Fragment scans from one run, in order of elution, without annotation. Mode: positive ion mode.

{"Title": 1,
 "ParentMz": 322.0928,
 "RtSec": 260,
 "peak_list": [[68.9761, 12], [96.9949, 15], [119.0834, 12], [124.9893, 28], [136.0071, 24], [137.0580, 16], [154.0195, 36], [154.0591, 16], [208.0275, 17], [226.0376, 27], [270.2991, 14], [294.0688, 33], [305.9619, 12], [322.0953, 100]]}

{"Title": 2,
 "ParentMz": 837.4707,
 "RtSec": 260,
 "peak_list": [[221.1040, 20], [222.1098, 17], [228.0529, 9], [277.1317, 8], [306.1291, 26], [312.1186, 11], [322.1047, 39], [422.2497, 28], [436.2319, 56], [437.1983, 10], [437.2323, 14], [438.2264, 100], [439.2314, 33], [440.2290, 11]]}

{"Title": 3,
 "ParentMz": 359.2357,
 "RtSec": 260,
 "peak_list": [[123.1089, 9], [153.9924, 8], [157.0403, 8], [183.1342, 8], [184.9757, 8], [191.1441, 9], [218.0323, 9], [233.0989, 9], [246.0957, 9], [275.1076, 8], [285.1071, 9], [307.1119, 8], [344.1834, 9], [359.2405, 100]]}

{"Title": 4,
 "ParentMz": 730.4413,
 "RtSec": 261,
 "peak_list": [[166.0844, 4], [306.1322, 91], [307.1349, 16], [422.2521, 100], [423.2542, 27], [424.2579, 7]]}

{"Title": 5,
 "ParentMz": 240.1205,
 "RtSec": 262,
 "peak_list": [[110.9749, 53], [124.9920, 81], [134.0421, 32], [136.0074, 100], [138.0916, 43], [139.0104, 32], [143.0023, 51], [153.0206, 46], [154.0198, 83], [154.0934, 40], [192.0392, 31], [208.0267, 57], [226.0405, 40], [238.0364, 32]]}

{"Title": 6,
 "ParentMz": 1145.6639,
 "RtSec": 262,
 "peak_list": [[347.1540, 18], [353.1714, 63], [354.1715, 12], [365.1652, 23], [420.2066, 13], [422.2499, 21], [546.2786, 27], [630.2954, 20], [746.4124, 100], [747.4163, 41], [748.4200, 15], [752.4318, 36], [837.4724, 15], [838.4743, 15]]}

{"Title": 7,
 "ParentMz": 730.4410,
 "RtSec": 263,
 "peak_list": [[306.1321, 100], [307.1340, 15], [422.2514, 84], [423.2556, 22]]}

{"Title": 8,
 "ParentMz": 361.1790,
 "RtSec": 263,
 "peak_list": [[97.0712, 8], [142.0255, 8], [152.0790, 10], [165.0206, 7], [193.1575, 10], [238.0443, 9], [240.0784, 7], [244.0513, 7], [289.1064, 8], [300.0441, 7], [303.1272, 9], [322.0952, 18], [340.1043, 9], [359.2398, 100]]}

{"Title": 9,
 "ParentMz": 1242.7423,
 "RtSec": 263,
 "peak_list": [[198.0494, 18], [201.1228, 55], [219.1340, 8], [222.1104, 100], [223.1154, 10], [245.1102, 7], [404.2375, 14], [444.2307, 44], [445.2425, 11], [838.4822, 8], [842.4802, 7], [843.4952, 77], [844.4959, 48], [845.4998, 21]]}

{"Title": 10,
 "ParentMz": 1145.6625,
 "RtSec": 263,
 "peak_list": [[306.1313, 19], [347.1518, 26], [353.1696, 73], [365.1603, 26], [422.2521, 18], [438.2143, 19], [546.2716, 29], [630.2931, 31], [746.4134, 100], [747.4172, 50], [748.4229, 18], [752.4267, 37], [837.4783, 23], [1145.6764, 14]]}

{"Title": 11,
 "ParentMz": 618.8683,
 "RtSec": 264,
 "peak_list": [[144.1008, 10], [214.0936, 5], [256.0835, 5], [284.0800, 6], [297.1243, 5], [303.1242, 7], [322.0964, 7], [340.1098, 5], [361.1807, 10], [400.2681, 27], [419.2430, 100], [419.7450, 49], [420.2462, 12], [618.8732, 56]]}

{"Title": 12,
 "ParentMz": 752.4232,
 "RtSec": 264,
 "peak_list": [[221.1000, 10], [222.1085, 11], [306.1286, 72], [307.1358, 16], [349.1944, 11], [353.1691, 71], [354.1757, 22], [355.1721, 10], [357.1937, 10], [422.2505, 100], [423.2527, 28], [444.2410, 12], [748.4255, 10], [752.4246, 29]]}

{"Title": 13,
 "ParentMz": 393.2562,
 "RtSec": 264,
 "peak_list": [[124.9953, 8], [183.0962, 11], [183.1259, 8], [269.2036, 9], [279.0863, 8], [285.1538, 9], [305.1613, 9], [316.1586, 8], [326.1382, 9], [341.1629, 12], [347.1555, 13], [350.1063, 8], [391.2290, 15], [393.2616, 100]]}

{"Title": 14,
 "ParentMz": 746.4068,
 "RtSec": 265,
 "peak_list": [[222.1118, 8], [306.1310, 82], [307.1346, 20], [308.1378, 8], [340.1039, 9], [348.2134, 11], [353.1667, 15], [365.1679, 9], [404.2361, 10], [422.2502, 100], [423.2547, 24], [424.2617, 9], [438.2235, 14], [546.2758, 11]]}

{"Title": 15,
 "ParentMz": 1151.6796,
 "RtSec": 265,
 "peak_list": [[198.0486, 7], [306.1333, 16], [307.1333, 7], [353.1700, 100], [354.1732, 29], [355.1855, 9], [404.2356, 8], [422.2478, 44], [423.2559, 13], [747.4081, 6], [748.4150, 11], [752.4287, 57], [753.4341, 23], [754.4374, 8]]}

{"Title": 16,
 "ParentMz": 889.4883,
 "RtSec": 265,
 "peak_list": [[198.0511, 18], [222.1083, 24], [306.1315, 90], [307.1360, 23], [313.1506, 12], [404.2380, 21], [422.2515, 100], [423.2522, 46], [444.2281, 36], [489.1425, 17], [490.2378, 34], [843.4873, 17], [844.4909, 18], [845.5035, 16]]}

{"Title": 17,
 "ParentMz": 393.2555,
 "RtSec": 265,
 "peak_list": [[124.9929, 6], [142.0871, 9], [171.0445, 6], [222.1087, 6], [235.1266, 8], [267.1955, 6], [283.0500, 6], [305.1436, 6], [310.0928, 7], [325.1270, 6], [347.1478, 6], [348.1558, 10], [391.2365, 7], [393.2594, 100]]}

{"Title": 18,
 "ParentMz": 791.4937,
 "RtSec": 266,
 "peak_list": [[306.1309, 80], [307.1346, 18], [374.2359, 8], [390.2251, 81], [391.2313, 27], [392.2383, 100], [393.2086, 22], [393.2545, 46], [394.2614, 25], [404.2394, 12], [405.2421, 9], [406.2534, 8], [422.2503, 76], [423.2516, 21]]}

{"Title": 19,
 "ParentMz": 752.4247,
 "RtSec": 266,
 "peak_list": [[178.0493, 13], [234.0720, 15], [306.1293, 69], [307.1331, 20], [352.2507, 17], [353.1697, 100], [354.1730, 33], [422.2498, 83], [422.3194, 22], [423.2594, 33], [424.2588, 14], [586.3016, 18], [605.3112, 18], [752.4263, 24]]}

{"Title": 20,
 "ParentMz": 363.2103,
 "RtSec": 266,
 "peak_list": [[187.0410, 10], [193.1606, 25], [209.0739, 9], [224.1815, 9], [226.1138, 10], [234.1235, 9], [259.0214, 8], [314.1866, 9], [340.1059, 13], [341.1687, 14], [345.2009, 10], [361.1981, 8], [361.2345, 25], [363.2144, 100]]}

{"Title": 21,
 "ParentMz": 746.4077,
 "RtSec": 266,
 "peak_list": [[222.1159, 8], [305.2096, 6], [306.1286, 48], [307.1360, 13], [322.1017, 9], [347.1519, 9], [349.2011, 7], [353.1658, 10], [365.1621, 12], [404.2421, 20], [422.2516, 100], [423.2556, 11], [438.2260, 13], [746.4129, 23]]}

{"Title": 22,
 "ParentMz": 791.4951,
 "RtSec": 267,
 "peak_list": [[306.1310, 100], [307.1338, 18], [390.2239, 51], [391.2279, 33], [392.2404, 85], [393.2081, 20], [393.2587, 93], [394.2620, 19], [395.2647, 9], [404.2393, 24], [405.2448, 14], [406.2531, 15], [422.2517, 85], [423.2550, 33]]}

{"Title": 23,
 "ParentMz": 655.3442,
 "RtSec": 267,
 "peak_list": [[306.1347, 19], [329.1393, 27], [331.1852, 36], [332.1882, 21], [345.2031, 19], [347.1520, 76], [347.2182, 88], [348.2185, 30], [349.1971, 100], [350.2019, 29], [351.2111, 35], [390.2209, 28], [392.2457, 28], [393.2559, 26]]}

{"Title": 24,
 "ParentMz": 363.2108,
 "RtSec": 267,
 "peak_list": [[193.1595, 27], [249.1897, 7], [250.0797, 7], [283.0971, 10], [289.1759, 12], [291.1591, 7], [303.1202, 7], [312.6892, 7], [318.2180, 9], [319.1560, 11], [347.1606, 15], [361.1950, 16], [361.2320, 15], [363.2145, 100]]}

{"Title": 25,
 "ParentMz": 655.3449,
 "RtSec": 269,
 "peak_list": [[296.1047, 17], [329.1418, 16], [345.2029, 15], [347.1560, 26], [347.2167, 37], [348.1570, 19], [348.2146, 45], [349.2004, 100], [350.1997, 29], [351.2116, 49], [365.1647, 20], [390.2257, 19], [392.2429, 16], [655.3488, 50]]}

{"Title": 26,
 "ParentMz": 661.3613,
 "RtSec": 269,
 "peak_list": [[291.2002, 7], [306.1321, 10], [335.1578, 10], [349.2021, 16], [350.2004, 17], [351.1767, 11], [351.2153, 66], [352.2140, 8], [353.1709, 100], [354.1708, 29], [392.2411, 13], [422.2566, 7], [623.3484, 8], [624.3545, 8]]}

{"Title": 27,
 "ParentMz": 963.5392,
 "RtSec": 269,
 "peak_list": [[329.1480, 23], [347.1518, 63], [348.1551, 11], [353.1690, 24], [365.1644, 47], [366.1664, 24], [367.1662, 5], [383.1669, 7], [388.1809, 5], [655.3492, 100], [656.3526, 51], [657.3585, 19], [661.3599, 8], [677.3763, 6]]}

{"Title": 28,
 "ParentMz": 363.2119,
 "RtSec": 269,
 "peak_list": [[105.0714, 34], [166.0853, 61], [175.1188, 35], [184.0992, 31], [193.1599, 84], [205.1189, 48], [210.0189, 33], [222.1130, 68], [230.1299, 33], [251.1224, 33], [257.1572, 32], [336.0352, 34], [344.6935, 32], [361.2363, 100]]}

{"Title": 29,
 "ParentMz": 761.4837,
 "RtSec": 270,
 "peak_list": [[166.0852, 7], [222.1091, 5], [306.1319, 83], [307.1356, 9], [362.2303, 72], [363.2337, 17], [404.2422, 7], [422.2510, 100], [423.2537, 29], [424.2558, 4]]}

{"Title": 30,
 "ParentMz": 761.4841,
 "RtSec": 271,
 "peak_list": [[166.0842, 6], [222.1107, 5], [306.1316, 74], [307.1327, 12], [362.2303, 73], [363.2340, 17], [422.2516, 100], [423.2533, 30]]}

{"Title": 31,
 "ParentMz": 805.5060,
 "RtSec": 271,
 "peak_list": [[221.1005, 9], [222.1093, 14], [306.1322, 56], [307.1342, 12], [388.2451, 13], [402.2378, 8], [404.2409, 80], [405.2443, 24], [406.2562, 100], [407.2626, 35], [408.2377, 12], [422.2506, 64], [423.2529, 23], [466.2778, 16]]}

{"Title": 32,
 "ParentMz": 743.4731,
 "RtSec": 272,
 "peak_list": [[166.0860, 6], [306.1331, 4], [347.2165, 5], [362.2305, 37], [363.2344, 11], [388.2488, 10], [404.2415, 69], [405.2449, 15], [406.2561, 100], [407.2614, 28], [422.2535, 5]]}

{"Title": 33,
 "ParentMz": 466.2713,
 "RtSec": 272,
 "peak_list": [[221.1061, 7], [222.1111, 10], [226.0394, 7], [280.0782, 7], [306.0731, 7], [306.1323, 100], [307.1317, 16], [317.1328, 9], [340.3072, 7], [404.2367, 29], [405.2435, 8], [406.2481, 10], [450.2066, 9], [466.2763, 11]]}

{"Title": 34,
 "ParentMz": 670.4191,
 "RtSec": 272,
 "peak_list": [[166.0843, 11], [222.1129, 7], [333.2047, 7], [362.2303, 100], [363.2339, 23], [364.2343, 4], [406.2557, 5]]}

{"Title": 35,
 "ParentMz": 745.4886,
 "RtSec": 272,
 "peak_list": [[362.2305, 35], [363.2336, 7], [388.2450, 5], [404.2402, 21], [405.2450, 8], [406.2571, 100], [407.2597, 19], [408.2592, 5], [422.2504, 4]]}

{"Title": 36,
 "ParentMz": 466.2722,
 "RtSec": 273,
 "peak_list": [[166.0853, 6], [176.0686, 6], [221.1010, 6], [226.0752, 5], [253.0968, 7], [260.1235, 5], [306.1318, 100], [307.1382, 21], [308.1344, 10], [325.3517, 5], [404.2369, 18], [405.2484, 6], [411.2625, 5], [422.2389, 6]]}

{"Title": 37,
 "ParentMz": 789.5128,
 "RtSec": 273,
 "peak_list": [[292.1140, 4], [306.1308, 5], [362.2265, 5], [388.2453, 5], [404.2396, 38], [405.2444, 9], [406.2565, 100], [407.2589, 14], [408.2632, 6], [422.2506, 5]]}

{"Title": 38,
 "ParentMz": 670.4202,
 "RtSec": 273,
 "peak_list": [[166.0832, 15], [222.1104, 7], [331.1878, 6], [334.2344, 6], [362.2308, 100], [363.2326, 23], [364.2361, 6], [406.2578, 11]]}

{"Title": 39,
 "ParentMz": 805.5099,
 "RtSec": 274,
 "peak_list": [[166.0857, 6], [250.1055, 5], [306.1320, 86], [307.1345, 14], [388.2494, 10], [404.2401, 22], [405.2478, 10], [406.2561, 100], [407.2619, 19], [408.2584, 7], [422.2505, 43], [423.2542, 9], [466.2768, 26], [467.2822, 13]]}

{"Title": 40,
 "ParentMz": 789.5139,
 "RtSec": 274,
 "peak_list": [[292.1155, 5], [388.2463, 8], [390.2221, 4], [404.2421, 18], [405.2423, 10], [406.2574, 100], [407.2603, 31], [408.2618, 7]]}

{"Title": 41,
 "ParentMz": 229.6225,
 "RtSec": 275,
 "peak_list": [[151.0420, 50], [170.0121, 40], [172.0262, 54], [175.0296, 37], [176.0911, 36], [176.1189, 36], [186.9570, 39], [190.0998, 60], [194.8435, 39], [199.1080, 100], [207.1038, 39], [208.1123, 82], [219.1199, 82], [221.1220, 38]]}

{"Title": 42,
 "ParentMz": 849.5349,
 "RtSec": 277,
 "peak_list": [[166.0828, 5], [306.1314, 100], [307.1354, 18], [404.2426, 14], [405.2417, 6], [406.2563, 13], [407.2592, 5], [422.2220, 10], [440.2314, 8], [450.2118, 4], [466.2170, 4], [466.2781, 64], [467.2806, 15], [805.4896, 4]]}

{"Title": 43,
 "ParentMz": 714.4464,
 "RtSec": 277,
 "peak_list": [[306.1338, 14], [331.1884, 4], [362.2268, 4], [388.2440, 7], [406.2559, 100], [407.2592, 31], [408.2606, 6]]}

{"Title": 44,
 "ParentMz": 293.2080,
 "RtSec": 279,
 "peak_list": [[121.0643, 18], [131.0869, 9], [145.1007, 10], [160.1364, 8], [164.1185, 9], [249.1488, 7], [263.2014, 9], [273.1808, 17], [275.2007, 29], [276.2080, 6], [277.1853, 12], [291.1584, 10], [291.1955, 61], [293.2119, 100]]}

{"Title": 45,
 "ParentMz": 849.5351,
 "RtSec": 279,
 "peak_list": [[221.1018, 5], [306.1315, 100], [307.1352, 11], [404.2406, 12], [406.2538, 15], [466.2771, 64], [467.2808, 17]]}

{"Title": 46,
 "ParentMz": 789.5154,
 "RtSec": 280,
 "peak_list": [[388.2452, 7], [404.2398, 12], [406.2570, 100], [407.2603, 20], [408.2640, 4]]}

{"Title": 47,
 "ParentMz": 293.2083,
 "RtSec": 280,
 "peak_list": [[105.0715, 5], [125.0980, 5], [149.0968, 7], [151.1123, 8], [173.1308, 7], [189.1649, 6], [273.1834, 14], [273.2111, 9], [274.1803, 7], [275.1940, 12], [275.2180, 5], [277.1809, 7], [291.1944, 25], [293.2108, 100]]}

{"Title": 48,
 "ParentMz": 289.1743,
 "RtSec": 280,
 "peak_list": [[95.0871, 7], [112.1184, 8], [117.0719, 8], [134.9409, 7], [136.0066, 7], [146.1153, 7], [165.1229, 6], [200.0309, 7], [212.0546, 7], [235.1296, 6], [247.0235, 7], [263.2028, 7], [273.1875, 25], [289.1766, 100]]}

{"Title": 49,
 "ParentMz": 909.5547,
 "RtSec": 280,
 "peak_list": [[166.0822, 6], [221.1027, 8], [222.1084, 5], [306.1313, 100], [307.1361, 15], [404.2424, 25], [406.2534, 5], [407.2598, 5], [422.2514, 11], [466.2210, 4], [466.2775, 84], [467.2789, 26], [468.2887, 5], [507.2335, 6]]}

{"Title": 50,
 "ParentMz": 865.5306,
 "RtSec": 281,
 "peak_list": [[306.1322, 80], [307.1341, 14], [404.2403, 9], [406.2555, 5], [422.2518, 7], [466.2792, 100], [467.2817, 26], [468.2842, 4]]}

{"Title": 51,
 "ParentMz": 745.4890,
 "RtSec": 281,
 "peak_list": [[166.0822, 6], [306.1309, 51], [307.1397, 10], [362.2266, 31], [363.2332, 14], [388.2467, 8], [404.2401, 14], [405.2409, 11], [406.2568, 100], [407.2618, 22], [422.2516, 58], [423.2535, 17], [438.2256, 11], [546.2706, 7]]}

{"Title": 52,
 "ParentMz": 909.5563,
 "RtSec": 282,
 "peak_list": [[166.0860, 8], [198.0560, 8], [222.1077, 15], [278.0266, 8], [306.1313, 100], [307.1355, 13], [308.1377, 8], [406.2569, 9], [422.2535, 16], [466.2769, 53], [467.2818, 17], [507.2251, 11], [508.2335, 9], [512.2235, 8]]}

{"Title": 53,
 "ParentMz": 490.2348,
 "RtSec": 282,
 "peak_list": [[166.0817, 12], [201.1227, 6], [227.0607, 5], [306.1316, 60], [307.1353, 9], [308.1447, 5], [328.1180, 6], [369.1503, 5], [400.2811, 5], [404.2358, 5], [422.2524, 100], [423.2524, 20], [424.2573, 9], [444.2228, 6]]}

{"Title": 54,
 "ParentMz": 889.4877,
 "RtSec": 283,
 "peak_list": [[222.1110, 29], [252.0606, 9], [306.1321, 100], [404.2418, 11], [406.2545, 8], [422.2517, 86], [423.2529, 27], [424.2523, 11], [444.2311, 20], [445.2379, 9], [490.2369, 43], [491.2416, 10], [843.5009, 21], [844.4922, 8]]}

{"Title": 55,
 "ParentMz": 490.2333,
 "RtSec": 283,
 "peak_list": [[166.0863, 6], [167.0906, 11], [221.0965, 6], [222.1086, 15], [276.1220, 8], [306.1309, 90], [307.1336, 16], [308.1277, 6], [347.1857, 6], [365.7096, 7], [422.2516, 100], [423.2522, 40], [424.2510, 13], [428.2046, 7]]}

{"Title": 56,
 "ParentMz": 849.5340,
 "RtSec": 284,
 "peak_list": [[306.1319, 81], [307.1347, 22], [404.2403, 8], [405.2493, 6], [406.2550, 10], [422.2464, 6], [466.2785, 100], [467.2813, 21], [468.2816, 4]]}

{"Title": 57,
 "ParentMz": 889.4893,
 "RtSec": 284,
 "peak_list": [[177.0789, 12], [222.1130, 15], [223.1120, 11], [306.1333, 71], [307.1301, 12], [404.2394, 25], [422.2509, 100], [423.2540, 25], [444.2289, 23], [445.2383, 14], [490.2390, 37], [491.2386, 25], [843.4954, 29], [845.4968, 17]]}

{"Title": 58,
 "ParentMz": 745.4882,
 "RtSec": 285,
 "peak_list": [[222.1126, 8], [306.1304, 26], [307.1366, 10], [362.2301, 27], [363.2309, 11], [364.2472, 12], [404.2432, 28], [405.2411, 8], [406.2568, 100], [407.2606, 40], [408.2671, 9], [422.2495, 36], [423.2588, 9], [466.2768, 15]]}

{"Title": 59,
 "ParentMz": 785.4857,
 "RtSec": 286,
 "peak_list": [[166.0855, 10], [222.1094, 4], [250.1024, 5], [259.1270, 7], [260.1267, 8], [278.1370, 8], [402.2268, 14], [403.2335, 5], [404.2404, 66], [405.2461, 21], [406.2567, 100], [407.2602, 15]]}

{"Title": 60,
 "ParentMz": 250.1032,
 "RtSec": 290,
 "peak_list": [[92.0799, 4], [101.0170, 3], [121.1142, 4], [147.0531, 4], [154.0179, 4], [166.0844, 5], [172.0304, 4], [185.0138, 4], [213.1433, 3], [227.1182, 4], [229.1238, 5], [230.1095, 3], [240.1221, 3], [250.1069, 100]]}

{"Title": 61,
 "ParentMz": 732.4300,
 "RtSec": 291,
 "peak_list": [[164.0698, 23], [166.0831, 36], [228.1254, 40], [250.1064, 100], [251.1130, 29], [306.1308, 45], [333.1733, 43], [351.1866, 27], [422.2519, 77], [423.2575, 38], [476.2683, 31], [560.2928, 23], [561.2925, 19], [732.4382, 22]]}

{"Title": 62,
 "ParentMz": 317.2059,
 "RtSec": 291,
 "peak_list": [[110.9792, 1], [169.1085, 1], [235.9731, 1], [238.0537, 1], [247.1301, 1], [259.1372, 1], [281.3187, 1], [286.0959, 1], [299.1990, 13], [300.2045, 4], [306.1289, 1], [315.2006, 1], [315.2334, 1], [317.2090, 100]]}

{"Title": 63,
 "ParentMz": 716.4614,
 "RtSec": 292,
 "peak_list": [[151.0606, 7], [154.0865, 10], [164.0684, 8], [166.0845, 27], [182.0804, 9], [222.1089, 10], [228.1230, 13], [250.1057, 90], [251.1106, 19], [268.1158, 17], [306.1307, 17], [307.1348, 6], [422.2518, 100], [423.2554, 22]]}

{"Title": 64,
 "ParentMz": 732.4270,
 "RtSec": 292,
 "peak_list": [[166.0828, 35], [250.1049, 100], [251.1115, 23], [268.1166, 36], [306.1339, 18], [315.1645, 24], [333.1747, 62], [351.1834, 29], [422.2513, 86], [423.2540, 36], [476.2674, 27], [542.2664, 18], [560.2947, 32], [561.2903, 35]]}

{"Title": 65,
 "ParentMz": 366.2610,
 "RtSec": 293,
 "peak_list": [[142.0875, 21], [144.1015, 40], [167.1438, 13], [223.1681, 12], [287.1187, 10], [292.2255, 17], [333.1766, 11], [348.2493, 12], [348.7073, 12], [349.1649, 13], [357.7134, 16], [358.2172, 12], [364.2434, 16], [366.2637, 100]]}

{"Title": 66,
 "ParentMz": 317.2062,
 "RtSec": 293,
 "peak_list": [[142.0825, 1], [160.0348, 1], [243.1381, 1], [269.1939, 1], [283.0504, 1], [298.1682, 1], [299.1981, 20], [299.2497, 2], [299.2976, 1], [300.2041, 5], [303.2105, 1], [304.2546, 1], [315.2287, 2], [317.2093, 100]]}

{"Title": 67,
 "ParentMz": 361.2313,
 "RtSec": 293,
 "peak_list": [[124.9931, 3], [142.0872, 3], [153.0255, 4], [192.1468, 2], [208.0021, 2], [209.1922, 3], [221.0785, 3], [222.1091, 6], [300.1993, 3], [333.1668, 3], [359.1571, 2], [359.2261, 6], [359.7163, 3], [361.2359, 100]]}

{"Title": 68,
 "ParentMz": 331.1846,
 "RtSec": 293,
 "peak_list": [[109.1022, 7], [131.0870, 7], [169.0541, 7], [203.0970, 8], [205.0474, 6], [221.0873, 8], [228.0756, 6], [247.0768, 6], [253.0662, 6], [263.0929, 7], [265.1075, 6], [269.0306, 6], [269.1123, 8], [331.1894, 100]]}

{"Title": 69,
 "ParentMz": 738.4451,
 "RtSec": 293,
 "peak_list": [[166.0860, 12], [198.0488, 13], [228.1198, 14], [234.0690, 15], [250.1038, 56], [251.1092, 16], [337.2152, 12], [339.1905, 100], [339.2525, 18], [340.1958, 22], [402.2257, 16], [404.2435, 35], [422.2512, 56], [738.4456, 37]]}

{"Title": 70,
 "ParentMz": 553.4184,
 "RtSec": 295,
 "peak_list": [[145.0988, 6], [157.1010, 11], [171.1163, 11], [175.1482, 8], [250.1138, 8], [301.2143, 7], [331.2625, 7], [334.0587, 17], [355.2627, 6], [368.2603, 7], [391.2866, 9], [483.3440, 6], [535.4103, 7], [553.4244, 100]]}

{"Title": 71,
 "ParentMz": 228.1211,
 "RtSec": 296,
 "peak_list": [[127.0761, 10], [138.0573, 7], [142.1175, 17], [143.1163, 7], [144.1335, 82], [154.1198, 100], [155.1237, 10], [156.1300, 9], [165.1023, 8], [166.1219, 7], [182.1209, 13], [186.1381, 8], [207.1560, 8], [221.1528, 8]]}

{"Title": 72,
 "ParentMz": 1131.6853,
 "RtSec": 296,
 "peak_list": [[266.1285, 56], [284.1417, 67], [302.1560, 26], [333.2443, 49], [339.2637, 48], [351.2608, 32], [409.2532, 92], [476.3708, 46], [493.2921, 100], [494.2940, 25], [560.4101, 42], [561.4125, 21], [732.5928, 48], [738.6135, 35]]}

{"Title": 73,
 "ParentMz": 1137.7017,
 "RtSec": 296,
 "peak_list": [[166.1199, 12], [198.0940, 15], [250.1597, 55], [251.1656, 15], [272.1472, 20], [284.1418, 10], [339.2645, 100], [340.2660, 25], [409.2508, 10], [493.2848, 9], [733.5865, 11], [738.6114, 92], [739.6160, 42], [740.6190, 15]]}

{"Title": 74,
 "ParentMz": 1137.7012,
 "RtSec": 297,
 "peak_list": [[166.1558, 11], [198.1356, 11], [228.2219, 12], [250.2119, 50], [251.2182, 17], [272.2057, 15], [284.2028, 11], [333.3203, 8], [339.3371, 100], [340.3402, 17], [494.4008, 9], [561.5328, 8], [738.7696, 85], [739.7766, 33]]}

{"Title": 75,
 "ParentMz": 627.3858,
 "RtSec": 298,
 "peak_list": [[250.2169, 8], [315.2988, 55], [316.3029, 13], [317.3466, 43], [318.3494, 16], [331.3300, 28], [332.3342, 9], [333.3166, 100], [334.3212, 24], [351.3358, 35], [352.3440, 17], [404.4161, 23], [609.6461, 23], [610.6503, 9]]}

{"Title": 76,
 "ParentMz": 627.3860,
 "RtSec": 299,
 "peak_list": [[315.2318, 45], [316.2321, 13], [317.2780, 97], [318.2818, 22], [331.2592, 51], [332.2640, 13], [333.2455, 100], [333.2719, 80], [334.2515, 39], [351.2581, 47], [402.3133, 18], [404.3279, 44], [591.4991, 22], [609.5161, 25]]}

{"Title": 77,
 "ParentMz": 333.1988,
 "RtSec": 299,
 "peak_list": [[127.0132, 7], [163.1159, 7], [165.1279, 8], [171.1129, 8], [173.0870, 8], [278.2891, 8], [280.1518, 8], [282.7231, 9], [295.2630, 7], [315.2287, 15], [316.1985, 10], [329.1967, 7], [331.2079, 14], [331.2580, 100]]}

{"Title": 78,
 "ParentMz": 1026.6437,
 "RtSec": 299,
 "peak_list": [[315.2293, 57], [333.2445, 64], [334.2476, 25], [351.2596, 37], [352.2685, 20], [458.3574, 29], [459.3648, 14], [476.3694, 39], [477.3732, 16], [560.4120, 100], [561.4141, 39], [562.4215, 18], [732.5917, 99], [733.5984, 34]]}

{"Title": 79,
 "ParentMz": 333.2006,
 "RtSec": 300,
 "peak_list": [[142.0802, 2], [151.1014, 2], [152.0350, 2], [165.0949, 2], [195.1042, 2], [200.0677, 2], [235.1361, 2], [247.0956, 2], [313.0909, 2], [313.3445, 3], [315.6742, 3], [331.1870, 19], [331.2345, 2], [333.2041, 100]]}

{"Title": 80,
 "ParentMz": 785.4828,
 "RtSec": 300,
 "peak_list": [[402.2246, 10], [404.2407, 100], [405.2442, 25], [406.2539, 8]]}

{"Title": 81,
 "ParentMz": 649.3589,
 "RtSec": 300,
 "peak_list": [[151.0587, 14], [154.0836, 22], [164.0683, 16], [166.0842, 29], [167.0860, 13], [182.0803, 12], [222.1101, 18], [228.1249, 18], [234.1058, 11], [250.1051, 100], [251.1109, 23], [268.1147, 15], [306.1307, 25], [422.2498, 36]]}

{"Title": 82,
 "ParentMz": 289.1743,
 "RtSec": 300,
 "peak_list": [[129.0690, 10], [131.0870, 11], [138.0219, 11], [145.1044, 13], [147.0770, 11], [155.1503, 11], [161.0967, 10], [169.1136, 15], [187.0277, 12], [223.1371, 10], [250.0422, 10], [273.1888, 10], [283.1142, 12], [289.1781, 100]]}

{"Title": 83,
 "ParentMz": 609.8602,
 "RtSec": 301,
 "peak_list": [[144.1060, 16], [154.0829, 13], [200.0959, 21], [209.0858, 11], [228.1267, 15], [272.1522, 17], [317.2071, 100], [318.2097, 19], [322.0929, 12], [337.1787, 11], [346.1801, 20], [394.1858, 15], [410.2383, 19], [438.2191, 28]]}

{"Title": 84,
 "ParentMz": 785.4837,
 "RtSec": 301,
 "peak_list": [[166.0833, 4], [402.2252, 14], [403.2268, 5], [404.2407, 100], [405.2436, 26], [406.2546, 13]]}

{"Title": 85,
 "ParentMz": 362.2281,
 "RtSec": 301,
 "peak_list": [[109.0709, 7], [144.1014, 10], [194.1382, 6], [196.9772, 7], [247.0860, 6], [250.1116, 6], [274.1440, 6], [275.1732, 7], [277.2173, 7], [325.1719, 6], [341.1702, 7], [357.7069, 9], [360.2441, 7], [362.2333, 100]]}

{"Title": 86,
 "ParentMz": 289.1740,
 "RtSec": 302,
 "peak_list": [[126.0947, 17], [130.0805, 20], [144.1086, 17], [155.1477, 20], [161.1395, 18], [183.0719, 21], [210.0479, 19], [220.1141, 20], [221.1020, 19], [243.1753, 18], [259.0440, 23], [268.0863, 20], [273.2023, 21], [289.1740, 100]]}

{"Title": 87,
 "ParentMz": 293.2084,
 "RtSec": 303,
 "peak_list": [[77.0984, 2], [107.0845, 5], [121.0648, 2], [163.1059, 3], [193.1189, 3], [209.1056, 2], [223.1338, 3], [229.1919, 3], [273.1882, 5], [275.2018, 6], [279.2310, 3], [284.0791, 3], [291.1927, 54], [293.2110, 100]]}

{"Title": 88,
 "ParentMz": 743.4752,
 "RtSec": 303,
 "peak_list": [[166.0805, 6], [222.1083, 4], [228.0934, 4], [250.1028, 10], [362.2286, 11], [403.2327, 5], [404.2400, 100], [405.2425, 33], [406.2565, 20], [422.2534, 9], [437.1806, 5]]}

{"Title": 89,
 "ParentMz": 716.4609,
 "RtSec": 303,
 "peak_list": [[144.1005, 7], [164.0670, 9], [166.0829, 16], [222.1084, 12], [250.1041, 30], [251.1096, 8], [268.1158, 9], [306.1298, 19], [404.2412, 100], [405.2432, 35], [406.2482, 23], [422.2483, 29], [423.2515, 10], [714.4376, 8]]}

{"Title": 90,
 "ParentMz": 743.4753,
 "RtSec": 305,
 "peak_list": [[164.0699, 8], [166.0834, 9], [222.1112, 7], [250.1083, 15], [347.2158, 7], [349.1612, 6], [362.2278, 13], [363.2329, 6], [404.2406, 100], [405.2421, 35], [406.2564, 53], [407.2591, 12], [408.2650, 7], [422.2476, 6]]}

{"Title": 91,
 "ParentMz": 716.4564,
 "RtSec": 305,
 "peak_list": [[164.0695, 12], [166.0847, 8], [250.1063, 39], [251.1112, 11], [297.1400, 9], [306.1341, 7], [404.2415, 100], [405.2456, 40], [405.2973, 7], [406.2548, 63], [407.2632, 17], [408.2827, 8], [422.2525, 39], [423.2533, 14]]}

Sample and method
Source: Cyanobacteria
Instrument: maXis
Preparation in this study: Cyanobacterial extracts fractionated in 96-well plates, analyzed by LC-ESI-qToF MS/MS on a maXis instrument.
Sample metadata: method: LC-ESI-qToF MS/MS, maXis
Study: Cyanobacteria
